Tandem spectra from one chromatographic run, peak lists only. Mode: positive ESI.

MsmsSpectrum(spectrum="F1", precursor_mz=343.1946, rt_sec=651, mz_array=[97.967, 105.000, 105.067, 110.970, 131.082, 133.096, 139.004, 151.046, 165.016, 165.061, 175.149, 184.036, 211.062, 223.064, 233.123, 245.087, 250.081, 305.249, 319.195, 321.233, 337.206, 343.195], intensity_array=[8, 6, 5, 5, 5, 8, 5, 7, 5, 5, 5, 9, 5, 5, 6, 7, 5, 8, 11, 5, 8, 100])

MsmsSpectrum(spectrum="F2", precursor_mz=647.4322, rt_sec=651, mz_array=[327.217, 343.195, 344.197, 345.198, 361.204, 362.209, 363.230, 629.456], intensity_array=[5, 100, 25, 6, 25, 9, 2, 3])

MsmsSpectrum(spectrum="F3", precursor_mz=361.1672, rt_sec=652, mz_array=[130.999, 140.986, 150.982, 151.007, 155.000, 164.994, 167.001, 169.014, 170.994, 174.993, 184.987, 185.009, 189.006, 191.006, 203.038, 205.010, 211.028, 223.025, 241.038, 319.192, 320.190, 337.203], intensity_array=[59, 53, 62, 96, 52, 85, 65, 50, 72, 53, 39, 63, 37, 66, 45, 58, 52, 40, 40, 100, 38, 96])

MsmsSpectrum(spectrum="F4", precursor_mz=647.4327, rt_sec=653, mz_array=[121.103, 203.176, 254.058, 304.223, 319.193, 324.202, 327.217, 329.217, 337.203, 341.165, 343.193, 344.197, 345.201, 347.187, 351.212, 361.203, 362.207, 367.192, 368.195, 629.449, 630.429, 644.003], intensity_array=[4, 4, 2, 2, 2, 2, 8, 2, 4, 2, 100, 24, 3, 2, 2, 24, 8, 5, 2, 5, 2, 2])

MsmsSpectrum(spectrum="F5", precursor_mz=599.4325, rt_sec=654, mz_array=[114.943, 158.969, 191.053, 213.142, 215.122, 240.264, 281.146, 318.700, 319.194, 320.197, 321.227, 331.202, 337.203, 337.271, 338.209, 343.194, 362.204, 393.203, 426.131, 504.156, 505.343, 549.235], intensity_array=[5, 4, 4, 4, 5, 4, 4, 5, 75, 20, 6, 6, 100, 6, 13, 15, 5, 5, 4, 4, 8, 4])

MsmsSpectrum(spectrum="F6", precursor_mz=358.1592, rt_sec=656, mz_array=[122.971, 126.979, 139.005, 140.985, 148.987, 157.017, 157.100, 165.000, 165.020, 170.033, 185.009, 188.013, 191.016, 200.989, 203.018, 209.010, 236.114, 240.100, 319.193, 319.237, 320.200, 337.203], intensity_array=[17, 12, 15, 28, 23, 27, 12, 21, 22, 14, 13, 18, 17, 16, 18, 16, 17, 14, 44, 13, 14, 100])

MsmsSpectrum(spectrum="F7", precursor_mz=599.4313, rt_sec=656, mz_array=[290.164, 293.209, 303.009, 313.189, 316.161, 319.192, 320.202, 329.719, 333.157, 337.202, 338.210, 339.218, 340.885, 341.307, 342.306, 343.184, 344.189, 355.167, 355.215, 359.143, 365.218, 399.896], intensity_array=[8, 9, 9, 8, 8, 60, 21, 7, 8, 100, 24, 8, 8, 15, 8, 11, 10, 8, 22, 8, 8, 8])

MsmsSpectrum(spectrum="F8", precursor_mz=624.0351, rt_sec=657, mz_array=[343.194, 344.196, 393.971, 455.987, 475.995, 477.989, 540.006, 558.015, 622.029, 624.029], intensity_array=[6, 2, 3, 3, 3, 5, 13, 4, 100, 4])

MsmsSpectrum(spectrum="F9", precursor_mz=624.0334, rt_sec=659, mz_array=[331.951, 343.194, 393.971, 413.977, 415.972, 455.984, 475.993, 477.988, 540.004, 541.009, 558.016, 622.029, 624.029], intensity_array=[2, 5, 5, 2, 2, 3, 3, 5, 14, 3, 4, 100, 3])

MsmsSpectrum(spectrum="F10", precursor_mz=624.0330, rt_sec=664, mz_array=[343.194, 393.971, 455.989, 475.995, 477.990, 540.006, 558.013, 622.029, 624.029], intensity_array=[2, 4, 3, 4, 5, 12, 5, 100, 3])

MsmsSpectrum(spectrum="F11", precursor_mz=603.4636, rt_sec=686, mz_array=[152.058, 193.983, 248.242, 250.171, 251.186, 265.253, 293.012, 319.194, 321.210, 322.214, 323.212, 337.204, 339.220, 340.224, 340.926, 341.222, 343.207, 357.229, 358.237, 371.954, 380.819, 465.190], intensity_array=[2, 2, 3, 3, 3, 2, 3, 5, 72, 16, 5, 13, 100, 20, 3, 5, 3, 23, 10, 3, 3, 3])

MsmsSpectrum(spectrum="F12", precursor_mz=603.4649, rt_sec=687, mz_array=[71.004, 125.095, 218.925, 235.231, 297.251, 297.942, 319.191, 321.208, 321.274, 322.210, 323.248, 337.203, 338.204, 339.221, 340.222, 341.235, 357.229, 358.237, 359.229, 424.899, 553.427], intensity_array=[3, 2, 2, 2, 3, 2, 9, 75, 2, 18, 2, 3, 3, 100, 19, 6, 26, 2, 4, 2, 2])

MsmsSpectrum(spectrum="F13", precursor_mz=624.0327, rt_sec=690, mz_array=[393.971, 413.978, 455.986, 475.994, 477.989, 540.005, 541.006, 558.017, 622.029, 624.033], intensity_array=[3, 3, 3, 3, 6, 15, 2, 4, 100, 4])

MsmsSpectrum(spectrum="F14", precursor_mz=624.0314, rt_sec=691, mz_array=[393.970, 413.980, 415.975, 455.988, 475.991, 477.990, 540.004, 558.016, 622.028, 624.034], intensity_array=[3, 2, 2, 3, 3, 6, 16, 6, 100, 3])

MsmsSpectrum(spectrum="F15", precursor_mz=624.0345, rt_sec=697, mz_array=[393.971, 415.975, 455.988, 475.994, 477.989, 540.008, 558.018, 622.029, 624.029], intensity_array=[3, 3, 3, 3, 6, 13, 6, 100, 3])

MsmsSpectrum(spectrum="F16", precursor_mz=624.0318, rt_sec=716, mz_array=[393.970, 413.976, 415.974, 455.985, 475.995, 477.989, 540.006, 558.017, 622.028, 624.035], intensity_array=[4, 2, 2, 3, 3, 6, 13, 6, 100, 3])

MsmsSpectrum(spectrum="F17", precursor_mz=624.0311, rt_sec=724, mz_array=[393.971, 413.977, 455.988, 475.996, 477.990, 540.005, 558.019, 622.029, 624.034], intensity_array=[3, 2, 3, 3, 5, 14, 6, 100, 3])

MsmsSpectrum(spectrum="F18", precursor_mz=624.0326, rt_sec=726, mz_array=[331.954, 393.970, 413.977, 455.988, 475.994, 477.990, 540.006, 558.014, 622.029, 624.034], intensity_array=[3, 4, 3, 2, 4, 5, 14, 5, 100, 3])

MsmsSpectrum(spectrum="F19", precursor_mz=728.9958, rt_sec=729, mz_array=[115.961, 184.076, 234.195, 284.809, 321.277, 337.260, 339.284, 354.736, 396.786, 398.918, 409.867, 424.657, 486.874, 545.905, 560.811, 562.146, 575.760, 620.394, 637.709, 664.881, 725.974, 728.995], intensity_array=[15, 15, 17, 16, 15, 15, 22, 16, 17, 16, 16, 15, 19, 16, 16, 18, 16, 17, 18, 20, 15, 100])

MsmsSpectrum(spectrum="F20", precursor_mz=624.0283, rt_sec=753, mz_array=[331.955, 393.971, 413.976, 415.968, 455.985, 475.995, 477.988, 540.004, 541.005, 558.015, 622.029, 624.033], intensity_array=[2, 4, 3, 2, 3, 3, 5, 14, 2, 4, 100, 3])

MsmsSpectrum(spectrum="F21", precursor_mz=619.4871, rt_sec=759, mz_array=[125.991, 248.923, 269.937, 289.942, 290.932, 309.947, 311.943, 331.954, 351.960, 373.956, 393.969, 413.979, 415.979, 416.974, 455.986, 457.981, 475.992, 477.989, 540.007, 541.010, 558.018, 619.483], intensity_array=[8, 8, 8, 7, 7, 7, 10, 18, 7, 11, 24, 21, 23, 7, 22, 7, 30, 53, 100, 10, 40, 9])

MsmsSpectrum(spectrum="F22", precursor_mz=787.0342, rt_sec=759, mz_array=[124.994, 125.095, 137.133, 140.999, 157.117, 184.074, 184.106, 223.207, 269.810, 291.216, 362.939, 376.713, 389.780, 411.957, 446.751, 502.316, 536.889, 605.554, 606.552, 679.452, 689.501, 787.038], intensity_array=[13, 15, 18, 15, 15, 100, 13, 13, 18, 13, 13, 13, 14, 15, 16, 15, 14, 43, 30, 15, 13, 81])

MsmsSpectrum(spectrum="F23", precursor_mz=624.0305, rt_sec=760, mz_array=[289.942, 393.970, 413.980, 415.969, 455.986, 475.988, 477.991, 540.005, 558.017, 622.029, 624.034], intensity_array=[2, 4, 3, 2, 3, 3, 5, 15, 4, 100, 2])

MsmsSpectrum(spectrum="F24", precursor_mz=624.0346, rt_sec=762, mz_array=[393.968, 415.971, 455.984, 475.994, 477.987, 540.005, 541.011, 558.016, 622.028, 624.040], intensity_array=[5, 3, 2, 4, 6, 16, 3, 4, 100, 3])

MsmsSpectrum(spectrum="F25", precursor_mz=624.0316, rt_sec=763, mz_array=[393.969, 413.975, 455.983, 475.992, 477.988, 540.008, 541.007, 558.017, 622.029, 624.033], intensity_array=[3, 2, 3, 3, 7, 12, 2, 4, 100, 2])

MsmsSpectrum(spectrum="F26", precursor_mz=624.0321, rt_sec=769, mz_array=[393.971, 415.973, 455.985, 475.995, 477.989, 540.006, 558.018, 622.029, 624.033], intensity_array=[3, 2, 3, 2, 7, 12, 5, 100, 3])

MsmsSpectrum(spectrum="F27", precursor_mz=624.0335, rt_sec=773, mz_array=[393.970, 475.992, 477.988, 540.007, 558.019, 622.029, 624.035], intensity_array=[3, 4, 6, 12, 4, 100, 3])

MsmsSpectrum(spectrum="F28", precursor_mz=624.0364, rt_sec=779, mz_array=[331.956, 393.970, 413.976, 415.969, 455.989, 475.993, 477.987, 540.006, 541.012, 558.014, 622.029, 624.029], intensity_array=[2, 3, 3, 3, 3, 3, 5, 13, 3, 6, 100, 2])

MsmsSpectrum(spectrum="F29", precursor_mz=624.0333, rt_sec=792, mz_array=[331.955, 351.961, 393.971, 413.980, 415.972, 455.988, 475.991, 477.986, 540.007, 541.006, 558.013, 622.029, 624.038], intensity_array=[2, 2, 2, 3, 2, 3, 2, 5, 14, 2, 4, 100, 3])

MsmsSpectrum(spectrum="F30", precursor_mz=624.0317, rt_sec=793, mz_array=[393.967, 413.977, 455.985, 475.996, 477.989, 540.005, 541.007, 558.014, 622.028, 624.033], intensity_array=[2, 3, 2, 3, 6, 15, 2, 3, 100, 4])

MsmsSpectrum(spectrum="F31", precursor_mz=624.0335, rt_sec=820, mz_array=[331.955, 393.972, 413.977, 455.986, 475.994, 477.989, 540.006, 541.010, 558.016, 622.029, 624.032], intensity_array=[2, 3, 2, 3, 2, 5, 14, 2, 4, 100, 3])

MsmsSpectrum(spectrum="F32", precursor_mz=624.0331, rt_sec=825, mz_array=[351.958, 393.968, 413.977, 455.992, 457.986, 475.993, 477.988, 540.005, 558.013, 622.028], intensity_array=[3, 3, 2, 3, 2, 4, 7, 16, 5, 100])

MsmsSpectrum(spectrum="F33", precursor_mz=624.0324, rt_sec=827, mz_array=[393.971, 455.989, 475.996, 477.990, 540.006, 541.006, 558.015, 622.029, 624.031], intensity_array=[3, 3, 4, 5, 13, 2, 5, 100, 3])

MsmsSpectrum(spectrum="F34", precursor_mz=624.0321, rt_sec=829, mz_array=[413.979, 455.987, 475.992, 477.991, 540.004, 558.014, 622.029, 624.033], intensity_array=[4, 4, 3, 8, 18, 6, 100, 5])

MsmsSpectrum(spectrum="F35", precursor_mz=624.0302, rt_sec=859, mz_array=[393.968, 413.977, 415.973, 455.991, 475.993, 477.992, 540.006, 558.017, 622.028, 624.034], intensity_array=[4, 3, 2, 3, 5, 6, 18, 6, 100, 5])

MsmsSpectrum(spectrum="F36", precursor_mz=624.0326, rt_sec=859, mz_array=[289.942, 331.951, 351.956, 393.970, 413.978, 415.972, 455.987, 475.993, 477.986, 540.008, 558.018, 622.028, 624.031], intensity_array=[2, 3, 3, 5, 2, 3, 4, 5, 7, 17, 8, 100, 3])

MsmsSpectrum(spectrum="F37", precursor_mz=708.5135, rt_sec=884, mz_array=[107.967, 285.966, 327.220, 404.973, 436.809, 439.199, 440.205, 455.285, 495.263, 496.274, 549.166, 551.330, 552.329, 553.335, 607.389, 607.823, 608.395, 609.402, 663.452, 664.453, 665.468, 708.516], intensity_array=[10, 9, 9, 10, 8, 20, 14, 11, 47, 22, 9, 78, 34, 19, 100, 9, 24, 11, 43, 27, 14, 15])

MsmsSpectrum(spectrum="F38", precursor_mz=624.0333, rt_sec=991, mz_array=[331.954, 393.970, 413.975, 415.974, 455.987, 475.994, 477.988, 540.006, 541.009, 558.016, 622.029, 624.031], intensity_array=[3, 4, 3, 2, 3, 4, 7, 13, 2, 5, 100, 3])

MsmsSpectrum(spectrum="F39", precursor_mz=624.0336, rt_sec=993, mz_array=[393.968, 413.974, 415.972, 455.987, 475.993, 477.989, 540.005, 558.017, 622.029, 624.033], intensity_array=[3, 2, 2, 2, 4, 6, 15, 4, 100, 2])

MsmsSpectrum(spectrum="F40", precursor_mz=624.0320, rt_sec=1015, mz_array=[393.970, 415.969, 455.984, 475.992, 477.987, 540.004, 558.017, 622.029], intensity_array=[4, 2, 2, 3, 5, 12, 3, 100])

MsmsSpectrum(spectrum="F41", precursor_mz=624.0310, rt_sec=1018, mz_array=[393.968, 455.985, 475.993, 477.990, 540.004, 558.013, 622.028, 624.032], intensity_array=[2, 2, 3, 4, 10, 4, 100, 2])

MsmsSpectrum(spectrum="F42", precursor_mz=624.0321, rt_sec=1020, mz_array=[393.970, 413.974, 415.971, 455.987, 475.992, 477.987, 540.004, 541.007, 558.014, 622.028, 624.029], intensity_array=[4, 2, 2, 3, 3, 5, 13, 2, 4, 100, 2])

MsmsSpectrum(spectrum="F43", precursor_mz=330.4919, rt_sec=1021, mz_array=[128.868, 156.867, 157.896, 172.861, 173.861, 174.863, 179.876, 190.871, 191.875, 200.869, 201.870, 202.874, 208.882, 209.885, 218.866, 220.882, 226.894, 236.878, 238.895, 246.862, 264.871, 282.883], intensity_array=[24, 23, 12, 75, 13, 14, 12, 100, 30, 54, 15, 24, 62, 13, 23, 13, 47, 26, 16, 63, 29, 12])

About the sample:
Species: Homo sapiens
Acquired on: maXis
Method: aqueous extract, maXis
Material: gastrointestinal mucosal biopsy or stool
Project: Human dataset
